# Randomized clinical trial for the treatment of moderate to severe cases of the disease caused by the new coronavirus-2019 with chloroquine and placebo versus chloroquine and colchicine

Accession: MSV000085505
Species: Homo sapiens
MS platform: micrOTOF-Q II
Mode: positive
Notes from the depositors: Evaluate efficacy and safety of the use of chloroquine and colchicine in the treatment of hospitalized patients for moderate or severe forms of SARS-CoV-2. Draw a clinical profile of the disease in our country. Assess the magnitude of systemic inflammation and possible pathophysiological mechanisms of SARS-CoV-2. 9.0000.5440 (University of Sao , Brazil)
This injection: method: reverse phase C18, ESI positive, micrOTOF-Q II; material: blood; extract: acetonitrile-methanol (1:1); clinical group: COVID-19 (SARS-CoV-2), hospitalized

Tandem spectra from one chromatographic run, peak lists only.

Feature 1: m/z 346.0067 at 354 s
> 60 %: 108.070 / 112.092 / 136.070 / 302.019. 25–60 %: 84.092 / 97.067 / 107.060 / 115.980 / 117.953 / 120.077 / 123.029 / 151.093 / 181.096 / 258.034 / 270.003 / 298.132 / 299.068 / 303.013 / 312.121 / 313.142 / 344.086. 5–25 %: 121.088 / 138.061 / 172.034 / 279.095 / 328.159 / 330.060 / 344.306.

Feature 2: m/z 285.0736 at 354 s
> 60 %: 285.073. 5–25 %: 98.998. ≤ 5 %: 100.010 / 113.015 / 117.047 / 118.063 / 119.068 / 127.021 / 190.205 / 207.867 / 246.298 / 260.114.

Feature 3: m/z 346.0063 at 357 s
> 60 %: 112.099 / 136.073 / 302.012. 5–25 %: 97.065 / 99.085 / 108.073 / 109.050 / 111.982 / 113.088 / 115.051 / 120.075 / 121.087 / 136.010 / 149.069 / 258.032 / 276.011 / 279.186 / 280.108 / 284.976 / 292.076 / 294.025 / 297.194 / 299.034 / 299.957 / 300.170 / 303.013 / 321.935 / 335.960.

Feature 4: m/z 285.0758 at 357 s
> 60 %: 116.046 / 117.048 / 118.060 / 119.064 / 121.094 / 143.057 / 151.026 / 257.084. 25–60 %: 89.030 / 91.049 / 197.122 / 222.118. 5–25 %: 50.963 / 105.029 / 126.914 / 127.013 / 143.909 / 258.008 / 259.090 / 276.963.

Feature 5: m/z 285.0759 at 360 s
> 60 %: 285.073. ≤ 5 %: 98.989 / 103.067 / 104.043 / 117.055 / 119.067 / 125.008 / 149.992 / 163.004 / 200.952 / 215.020 / 256.875 / 257.087 / 263.273.

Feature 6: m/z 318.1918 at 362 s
> 60 %: 283.104. 5–25 %: 108.045 / 133.080 / 255.107 / 256.083 / 274.104 / 284.093 / 285.200 / 301.114. ≤ 5 %: 110.055 / 115.050 / 156.103 / 274.760 / 275.049 / 285.097 / 295.965 / 296.943.

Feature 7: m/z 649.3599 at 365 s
> 60 %: 635.381. 5–25 %: 103.036 / 133.082 / 309.194 / 353.201 / 397.237 / 441.257 / 529.307 / 591.350 / 636.385 / 649.350. ≤ 5 %: 295.161 / 302.089 / 310.193 / 415.240 / 442.281 / 472.980 / 485.306 / 503.438 / 547.336 / 561.294.

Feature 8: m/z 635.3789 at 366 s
> 60 %: 103.034 / 619.318. 25–60 %: 279.145 / 635.371. 5–25 %: 104.056 / 119.065 / 132.061 / 175.096 / 293.096 / 301.116 / 309.187 / 310.135 / 323.170 / 327.190 / 335.069 / 347.009 / 367.179 / 385.186 / 411.209 / 412.207 / 415.315 / 441.302 / 515.140 / 543.323 / 573.308 / 580.813 / 606.017 / 620.349.

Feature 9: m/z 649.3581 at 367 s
> 60 %: 635.378. 5–25 %: 103.036 / 133.079 / 279.129 / 309.184 / 397.238 / 591.336 / 592.338 / 636.397. ≤ 5 %: 104.041 / 117.084 / 131.071 / 265.155 / 270.112 / 293.075 / 323.988 / 353.223 / 411.221 / 451.871 / 459.260 / 473.986 / 485.308 / 606.325 / 613.972 / 618.714 / 629.308 / 630.196 / 647.190.

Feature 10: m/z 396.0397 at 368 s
> 60 %: 315.131 / 349.080. 25–60 %: 94.058 / 149.033 / 262.066 / 277.011 / 278.854 / 286.960 / 300.124 / 300.886 / 324.049 / 332.694 / 336.054 / 350.074 / 351.059 / 352.990 / 377.129. 5–25 %: 254.006 / 316.144 / 332.844 / 340.123 / 349.876 / 361.778 / 379.078.

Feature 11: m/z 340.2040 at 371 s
> 60 %: 103.032 / 279.127. 25–60 %: 101.015 / 102.068 / 133.080 / 275.122 / 287.167 / 293.017 / 298.028 / 302.867 / 315.052 / 322.080 / 323.904. 5–25 %: 83.016 / 173.212 / 258.067 / 284.231 / 295.928 / 296.044 / 320.063 / 325.078 / 327.245.

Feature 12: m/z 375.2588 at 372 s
> 60 %: 98.091 / 116.098. 25–60 %: 101.049. 5–25 %: 83.042 / 95.085 / 96.073 / 99.081 / 103.079 / 105.068 / 108.069 / 113.062 / 115.065 / 117.106 / 127.066 / 132.983 / 158.114 / 158.173 / 292.953 / 296.224 / 296.718 / 298.094 / 300.213 / 331.090 / 336.167 / 337.227 / 359.263 / 360.094 / 373.254.

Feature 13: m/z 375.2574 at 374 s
> 60 %: 116.100. 25–60 %: 98.092. 5–25 %: 91.053 / 92.046 / 95.050 / 97.061 / 100.014 / 100.073 / 113.056 / 115.072 / 123.076 / 127.074 / 134.095 / 157.131 / 158.121 / 189.022 / 290.221 / 293.194 / 296.204 / 296.715 / 307.230 / 310.217 / 311.215 / 314.113 / 325.264 / 337.751 / 346.236 / 359.130.

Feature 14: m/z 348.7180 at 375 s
> 60 %: 103.039 / 303.015 / 333.134. 25–60 %: 105.976 / 113.015 / 123.007 / 128.045 / 146.083 / 149.063 / 149.929 / 264.050 / 272.105 / 293.215 / 297.107 / 302.117 / 315.117 / 320.935 / 331.978 / 343.064 / 347.080. 5–25 %: 48.067 / 113.997 / 188.853 / 262.027 / 312.957 / 314.090 / 314.658. ≤ 5 %: 267.176.

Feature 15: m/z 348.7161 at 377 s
> 60 %: 103.070 / 133.084 / 347.166. 25–60 %: 95.038 / 97.071 / 104.045 / 109.088 / 119.063 / 121.067 / 140.004 / 169.061 / 186.014 / 275.094 / 288.028 / 306.045 / 315.136 / 322.908 / 333.143. 5–25 %: 102.948 / 268.865 / 297.106 / 299.236 / 316.941 / 335.271 / 343.182.

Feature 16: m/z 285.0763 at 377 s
> 60 %: 285.073. ≤ 5 %: 85.032 / 90.032 / 91.041 / 104.043 / 111.017 / 115.008 / 116.041 / 117.048 / 118.060 / 119.089 / 120.084 / 124.005 / 126.026 / 127.030 / 154.055 / 165.101 / 177.022 / 232.254 / 257.089 / 277.072.

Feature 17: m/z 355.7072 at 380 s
> 60 %: 103.031 / 133.084 / 340.053. 25–60 %: 150.064 / 272.049 / 288.750 / 300.131 / 306.863 / 322.099 / 327.133 / 336.181 / 338.148 / 339.133 / 341.033. 5–25 %: 297.877 / 309.371 / 313.164 / 332.161 / 342.844 / 354.125.

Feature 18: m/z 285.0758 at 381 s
> 60 %: 285.074. 5–25 %: 98.995. ≤ 5 %: 116.078 / 117.051 / 118.067 / 119.064 / 125.005 / 134.056 / 154.039 / 165.050 / 257.087 / 258.085.

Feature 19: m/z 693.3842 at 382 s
> 60 %: 679.396. 25–60 %: 680.420. 5–25 %: 103.038 / 119.071 / 304.028 / 309.180 / 327.205 / 331.144 / 332.125 / 339.199 / 342.073 / 353.211 / 368.025 / 391.123 / 409.198 / 411.235 / 415.505 / 441.270 / 476.934 / 517.971 / 520.958 / 523.094 / 534.610 / 538.882 / 554.671 / 582.039 / 635.386 / 679.694.

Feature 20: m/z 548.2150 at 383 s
> 60 %: 389.176. 5–25 %: 95.046 / 103.028 / 107.099 / 114.032 / 116.033 / 139.023 / 144.035 / 243.083 / 280.146 / 285.019 / 312.020 / 313.043 / 375.052 / 390.183 / 402.113 / 448.791 / 505.223. ≤ 5 %: 101.055 / 115.041 / 264.246 / 298.052 / 302.156 / 330.083 / 391.098 / 394.717 / 411.051 / 531.348.

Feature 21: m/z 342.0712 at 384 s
> 60 %: 297.055. 25–60 %: 299.051 / 324.077. 5–25 %: 99.942 / 102.041 / 129.037 / 133.077 / 164.063 / 260.088 / 261.077 / 262.092 / 263.178 / 264.123 / 266.049 / 270.035 / 272.029 / 277.032 / 284.136 / 292.054 / 295.850 / 298.049 / 300.996 / 312.066 / 314.065 / 316.095 / 320.047 / 325.071 / 326.063.

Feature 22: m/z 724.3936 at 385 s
> 60 %: 724.393. 25–60 %: 103.035. 5–25 %: 707.362 / 708.364. ≤ 5 %: 104.042 / 110.065 / 131.066 / 279.141 / 323.164 / 324.059 / 339.195 / 342.072 / 355.232 / 367.192 / 371.234 / 411.208 / 441.289 / 450.993 / 474.263 / 502.024 / 517.290 / 518.101 / 529.314 / 596.919 / 661.353 / 662.370 / 709.374 / 722.296.

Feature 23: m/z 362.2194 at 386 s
> 60 %: 302.011 / 302.117. 25–60 %: 103.042 / 112.103 / 123.020 / 130.967 / 255.119 / 273.127 / 274.132 / 274.923 / 283.101 / 287.134 / 300.005 / 301.113 / 343.110 / 345.993 / 351.188. 5–25 %: 113.088 / 284.904 / 297.062 / 303.036 / 317.194 / 325.120 / 341.016 / 342.021 / 345.060 / 347.067 / 360.103.

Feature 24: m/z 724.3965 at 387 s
> 60 %: 724.398. 5–25 %: 103.035 / 324.061 / 342.087 / 707.370. ≤ 5 %: 102.052 / 271.157 / 292.110 / 295.180 / 323.141 / 325.072 / 326.057 / 341.190 / 344.087 / 353.204 / 367.181 / 374.902 / 455.233 / 486.912 / 537.008 / 591.343 / 661.027 / 661.349 / 662.543 / 703.059 / 704.259 / 708.372 / 722.254.

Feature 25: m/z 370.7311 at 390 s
> 60 %: 103.038. 25–60 %: 95.078 / 104.042 / 117.088 / 305.001 / 307.005 / 317.156 / 366.939. 5–25 %: 133.077 / 309.160 / 326.187 / 355.027.

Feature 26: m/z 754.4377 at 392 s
> 60 %: 754.440. 25–60 %: 737.407. 5–25 %: 103.032 / 326.085 / 353.207 / 367.194 / 518.106 / 738.421 / 739.409. ≤ 5 %: 104.032 / 131.120 / 266.246 / 276.043 / 302.024 / 391.999 / 421.031 / 441.264 / 445.455 / 449.699 / 455.248 / 484.073 / 502.102 / 504.105 / 555.665 / 588.183 / 675.750 / 701.232 / 719.385.

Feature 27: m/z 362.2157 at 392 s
> 60 %: 301.122 / 302.016. 25–60 %: 111.086 / 112.091 / 255.199 / 259.095 / 273.127 / 333.135 / 343.120. 5–25 %: 99.967 / 103.034 / 113.107 / 118.966 / 132.065 / 258.026 / 271.712 / 283.115 / 284.124 / 299.145 / 300.007 / 302.137 / 303.219 / 305.140 / 317.044 / 318.176 / 324.116 / 341.336 / 360.056.

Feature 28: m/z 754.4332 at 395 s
> 60 %: 754.443. 25–60 %: 737.413. 5–25 %: 100.020 / 103.036 / 103.141 / 113.065 / 266.156 / 274.068 / 302.001 / 326.087 / 328.076 / 342.068 / 367.199 / 440.863 / 452.850 / 455.241 / 457.039 / 502.131 / 520.105 / 529.934 / 534.999 / 543.068 / 574.844 / 603.007 / 649.390 / 674.923 / 692.959 / 738.403.

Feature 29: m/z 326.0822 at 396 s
> 60 %: 326.081. 5–25 %: 97.005 / 109.035 / 119.073 / 143.078 / 225.237 / 258.058 / 279.103 / 280.207 / 283.081 / 284.357 / 286.289 / 298.149 / 301.117 / 310.063 / 313.951 / 319.067. ≤ 5 %: 278.858 / 301.759.

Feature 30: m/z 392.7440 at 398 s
> 60 %: 103.036. 5–25 %: 99.085 / 105.064 / 129.084 / 133.083 / 144.039 / 151.918 / 268.095 / 269.016 / 279.137 / 287.086 / 295.159 / 299.142 / 311.054 / 321.080 / 327.194 / 328.166 / 328.265 / 328.868 / 329.141 / 330.145 / 333.101 / 347.882 / 348.295 / 352.965 / 359.985 / 371.169 / 372.681.
